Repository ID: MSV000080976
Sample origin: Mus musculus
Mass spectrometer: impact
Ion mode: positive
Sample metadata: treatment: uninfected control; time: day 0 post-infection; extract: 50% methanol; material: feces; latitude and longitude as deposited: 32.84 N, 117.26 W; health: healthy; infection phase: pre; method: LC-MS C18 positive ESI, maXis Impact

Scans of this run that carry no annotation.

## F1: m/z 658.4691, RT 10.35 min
moz <- c(87.0487, 99.0846, 108.0897, 117.0946, 157.1260, 175.1362, 186.1279, 233.1776, 389.2532, 447.2924, 453.2941, 505.3347, 563.3752, 621.4195)
h <- c(0.62, 0.45, 0.42, 0.85, 0.55, 0.77, 0.51, 0.44, 0.69, 1.00, 0.45, 0.98, 0.69, 0.66)

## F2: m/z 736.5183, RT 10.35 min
moz <- c(87.0481, 115.0786, 117.0946, 133.0893, 157.1258, 395.2506, 405.2446, 432.2679, 439.2796, 482.3137, 504.3245, 709.4680, 732.9962, 733.2370)
h <- c(0.59, 0.59, 1.00, 0.56, 0.65, 0.51, 0.49, 0.56, 0.50, 0.47, 0.49, 0.45, 0.83, 0.66)

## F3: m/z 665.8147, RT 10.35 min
moz <- c(117.0957, 389.2519, 409.2673, 417.2652, 438.2883, 446.2870, 447.2915, 475.3085, 505.3344, 662.9475, 663.1977, 663.4454, 663.6983, 663.9479)
h <- c(0.35, 0.41, 0.36, 0.32, 0.28, 0.32, 0.38, 0.32, 0.28, 0.57, 1.00, 0.84, 0.46, 0.28)

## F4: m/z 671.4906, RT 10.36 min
moz <- c(117.0942, 175.1367, 389.2527, 417.2639, 446.2870, 447.2948, 475.3058, 505.3309, 563.3777, 621.4178, 667.7811, 668.1147, 668.4473, 669.1156)
h <- c(0.44, 0.41, 0.72, 0.41, 0.51, 0.79, 0.47, 0.53, 0.53, 0.66, 0.44, 0.98, 1.00, 0.41)

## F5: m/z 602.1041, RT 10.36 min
moz <- c(117.0952, 175.1351, 351.2284, 371.2417, 380.2481, 389.2543, 409.2682, 409.7678, 438.2888, 438.7896, 447.2944, 467.3103, 496.3307, 505.3351)
h <- c(0.47, 0.42, 0.41, 0.38, 0.72, 0.94, 0.73, 0.36, 0.79, 0.32, 1.00, 0.69, 0.35, 0.40)

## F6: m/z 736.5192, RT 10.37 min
moz <- c(99.0857, 117.0956, 157.1265, 175.1372, 425.2674, 447.2872, 483.3067, 505.3360, 621.4191, 721.4829, 721.8329, 732.7435, 732.9952, 733.2459)
h <- c(0.55, 1.00, 0.51, 0.65, 0.55, 0.64, 0.59, 0.63, 0.50, 0.61, 0.49, 0.55, 0.89, 0.77)

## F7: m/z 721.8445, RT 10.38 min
moz <- c(115.0784, 117.0957, 175.1359, 361.2209, 405.2478, 417.2667, 424.2728, 447.2957, 453.2945, 482.3154, 672.7891, 718.9714, 719.2214, 719.4774)
h <- c(0.46, 0.61, 0.55, 0.47, 0.60, 0.49, 0.53, 0.60, 0.57, 0.44, 0.50, 0.56, 0.64, 1.00)

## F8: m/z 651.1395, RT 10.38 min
moz <- c(117.0954, 175.1378, 380.2487, 389.2528, 395.2541, 409.2707, 424.2778, 438.2895, 447.2959, 453.2962, 467.3099, 482.3148, 505.3352, 649.4292)
h <- c(0.67, 0.44, 0.42, 0.49, 0.56, 0.55, 0.58, 0.55, 0.61, 0.62, 0.39, 0.44, 0.42, 1.00)

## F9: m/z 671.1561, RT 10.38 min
moz <- c(117.0958, 389.2518, 417.2668, 447.2954, 467.3111, 475.3114, 505.3362, 563.3738, 621.4169, 667.4410, 667.7791, 668.1143, 668.4498, 668.7829)
h <- c(0.21, 0.21, 0.16, 0.34, 0.18, 0.20, 0.17, 0.20, 0.18, 0.29, 1.00, 0.99, 0.56, 0.32)

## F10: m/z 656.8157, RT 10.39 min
moz <- c(117.0955, 175.1371, 389.2536, 395.2559, 419.2635, 424.2730, 447.2930, 505.3354, 563.3773, 621.4186, 651.4270, 653.4409, 653.7794, 654.1078)
h <- c(0.67, 0.65, 0.71, 0.46, 0.58, 0.56, 1.00, 0.64, 0.48, 0.56, 0.45, 0.76, 0.73, 0.64)

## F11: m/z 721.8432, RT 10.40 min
moz <- c(99.0847, 108.0897, 117.0952, 157.1262, 175.1373, 417.2653, 424.2787, 447.2973, 563.3761, 621.4171, 679.4617, 681.4426, 706.8160, 719.4791)
h <- c(0.56, 0.72, 0.89, 0.72, 0.78, 0.59, 0.58, 0.73, 0.65, 0.57, 0.60, 0.59, 0.58, 1.00)

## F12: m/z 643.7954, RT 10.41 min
moz <- c(108.0903, 115.0791, 117.0952, 157.1257, 175.1379, 233.1782, 389.2547, 447.2962, 563.3766, 640.9391, 641.1853, 641.4360, 641.6915, 641.9346)
h <- c(0.32, 0.20, 0.44, 0.27, 0.26, 0.20, 0.27, 0.24, 0.26, 0.70, 1.00, 0.67, 0.42, 0.22)

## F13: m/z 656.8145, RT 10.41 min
moz <- c(117.0958, 389.2528, 395.2552, 409.2708, 424.2766, 447.2932, 453.2989, 505.3364, 563.3802, 621.4194, 651.4330, 653.4407, 653.7764, 654.4583)
h <- c(0.95, 0.71, 0.65, 0.72, 0.79, 1.00, 0.71, 0.82, 0.72, 0.97, 0.74, 0.90, 0.92, 0.66)

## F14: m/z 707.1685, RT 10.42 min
moz <- c(99.0852, 108.0893, 117.0952, 157.1234, 175.1377, 389.2484, 395.2532, 419.2601, 447.2974, 482.3186, 621.4186, 687.4651, 704.4601, 705.4996)
h <- c(0.29, 0.34, 0.51, 0.34, 0.46, 0.31, 0.30, 0.33, 0.27, 0.29, 0.34, 0.28, 0.31, 1.00)

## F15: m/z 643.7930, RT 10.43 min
moz <- c(108.0910, 117.0956, 175.1357, 380.2479, 389.2513, 433.2810, 447.2933, 505.3368, 563.3770, 621.4185, 640.9351, 641.1857, 641.4371, 641.6868)
h <- c(0.37, 0.58, 0.31, 0.26, 0.35, 0.27, 0.31, 0.36, 0.30, 0.34, 0.64, 0.84, 1.00, 0.54)

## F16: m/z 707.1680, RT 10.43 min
moz <- c(115.0788, 117.0952, 175.1366, 389.2467, 391.2348, 424.2729, 447.2946, 453.2968, 505.3387, 511.3414, 563.3729, 621.4179, 679.4645, 705.4907)
h <- c(0.68, 0.79, 0.63, 0.59, 0.50, 0.50, 0.93, 0.65, 0.58, 0.50, 0.72, 0.66, 0.58, 1.00)

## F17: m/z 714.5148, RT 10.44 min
moz <- c(115.0786, 117.0953, 175.1371, 374.2331, 432.2734, 435.2614, 461.2927, 490.3143, 658.1157, 658.4476, 658.7844, 710.9800, 711.2316, 711.4805)
h <- c(0.39, 0.49, 0.39, 0.40, 0.54, 0.43, 0.68, 0.54, 0.71, 1.00, 0.81, 0.82, 0.60, 0.51)

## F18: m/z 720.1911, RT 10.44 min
moz <- c(117.0955, 389.2538, 432.2736, 447.2948, 490.3112, 505.3361, 577.3784, 621.4148, 679.4603, 716.4786, 716.8110, 717.1481, 717.4844, 717.8166)
h <- c(0.25, 0.24, 0.24, 0.24, 0.18, 0.20, 0.14, 0.14, 0.15, 0.83, 0.94, 1.00, 0.36, 0.23)

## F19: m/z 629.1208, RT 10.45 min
moz <- c(108.0904, 117.0966, 157.1262, 175.1375, 313.2024, 331.2116, 371.2429, 389.2555, 409.2751, 447.2958, 505.3321, 563.3775, 621.4178, 627.4163)
h <- c(0.47, 0.55, 0.36, 0.29, 0.19, 0.18, 0.19, 0.35, 0.27, 0.33, 0.29, 0.27, 0.24, 1.00)

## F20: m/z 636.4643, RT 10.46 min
moz <- c(117.0954, 175.1372, 373.2396, 375.2368, 380.2505, 389.2556, 402.2620, 409.2720, 431.2834, 431.7844, 433.2793, 438.2930, 447.2946, 467.3099)
h <- c(0.60, 0.63, 0.57, 0.80, 0.63, 0.73, 0.80, 1.00, 0.93, 0.64, 0.87, 0.93, 0.78, 0.77)

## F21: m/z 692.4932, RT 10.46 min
moz <- c(115.0797, 117.0956, 133.0915, 157.1259, 175.1360, 419.2661, 438.2907, 447.2936, 505.3379, 563.3749, 688.7140, 688.9686, 689.2175, 689.4672)
h <- c(0.34, 0.60, 0.22, 0.23, 0.47, 0.25, 0.22, 0.26, 0.27, 0.29, 0.27, 1.00, 0.48, 0.38)

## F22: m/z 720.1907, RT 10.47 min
moz <- c(117.0963, 389.2538, 403.2522, 447.2909, 461.2968, 505.3365, 519.3408, 563.3764, 621.4211, 716.4807, 716.8152, 717.1504, 717.4847, 717.8211)
h <- c(0.16, 0.18, 0.15, 0.21, 0.17, 0.14, 0.17, 0.16, 0.17, 0.89, 1.00, 0.73, 0.36, 0.17)

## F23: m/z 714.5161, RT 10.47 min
moz <- c(117.0956, 374.2309, 389.2519, 403.2509, 432.2724, 447.2935, 461.2911, 490.3147, 692.1332, 692.4753, 692.8055, 710.9833, 711.2346, 711.4833)
h <- c(0.47, 0.32, 0.39, 0.43, 0.44, 0.33, 0.47, 0.45, 1.00, 0.90, 0.77, 0.51, 0.38, 0.44)

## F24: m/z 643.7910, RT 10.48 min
moz <- c(117.0956, 375.2383, 389.2533, 409.2698, 431.2809, 433.2799, 447.2916, 621.4163, 640.9362, 641.1859, 641.4352, 641.6897, 641.9307, 642.1746)
h <- c(0.46, 0.30, 0.37, 0.29, 0.38, 0.35, 0.41, 0.29, 0.88, 0.95, 1.00, 0.57, 0.86, 0.78)

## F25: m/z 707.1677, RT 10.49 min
moz <- c(117.0947, 389.2530, 391.2350, 409.2652, 410.2619, 439.2819, 447.2905, 467.3113, 468.3041, 497.3225, 505.3398, 563.3765, 621.4193, 679.4609)
h <- c(0.68, 0.78, 0.63, 0.55, 0.63, 1.00, 0.90, 0.52, 0.72, 0.57, 0.51, 0.51, 0.60, 0.61)

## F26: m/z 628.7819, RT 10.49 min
moz <- c(87.0485, 108.0894, 117.0954, 157.1086, 175.1359, 331.2133, 380.2454, 389.2554, 438.2897, 447.2962, 467.3132, 505.3372, 563.3756, 621.4193)
h <- c(0.36, 0.40, 0.59, 0.42, 0.60, 0.36, 0.36, 0.75, 0.48, 1.00, 0.42, 0.90, 0.68, 0.63)

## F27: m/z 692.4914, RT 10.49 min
moz <- c(115.0799, 117.0956, 175.1365, 233.1797, 389.2554, 438.2899, 447.2952, 504.3323, 563.3768, 621.4183, 679.4579, 688.9664, 689.2159, 689.4706)
h <- c(0.30, 0.40, 0.39, 0.32, 0.39, 0.30, 0.39, 0.34, 0.33, 0.33, 0.29, 1.00, 0.76, 0.50)

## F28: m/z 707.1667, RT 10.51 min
moz <- c(117.0951, 389.2518, 409.2686, 410.2587, 438.2909, 439.2810, 447.2936, 467.3096, 468.3035, 497.3226, 505.3341, 563.3737, 621.4187, 679.4622)
h <- c(0.83, 0.86, 0.79, 0.85, 0.86, 0.66, 1.00, 0.65, 0.99, 0.87, 0.82, 0.67, 0.86, 0.70)

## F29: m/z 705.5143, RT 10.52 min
moz <- c(117.0949, 133.0899, 389.2529, 409.2665, 438.2858, 447.2924, 468.2980, 563.3746, 679.4588, 681.4436, 701.7994, 702.1379, 702.4752, 702.8083)
h <- c(0.25, 0.20, 0.26, 0.22, 0.20, 0.27, 0.26, 0.24, 0.20, 0.23, 0.47, 1.00, 0.84, 0.35)

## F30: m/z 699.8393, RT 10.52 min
moz <- c(117.0944, 175.1366, 380.2466, 381.2379, 389.2522, 410.2610, 439.2816, 468.3014, 497.3210, 526.3430, 677.4617, 677.7908, 678.1266, 697.4585)
h <- c(0.63, 0.68, 0.62, 0.68, 0.74, 0.80, 0.84, 0.77, 0.67, 0.56, 1.00, 0.90, 0.59, 0.78)
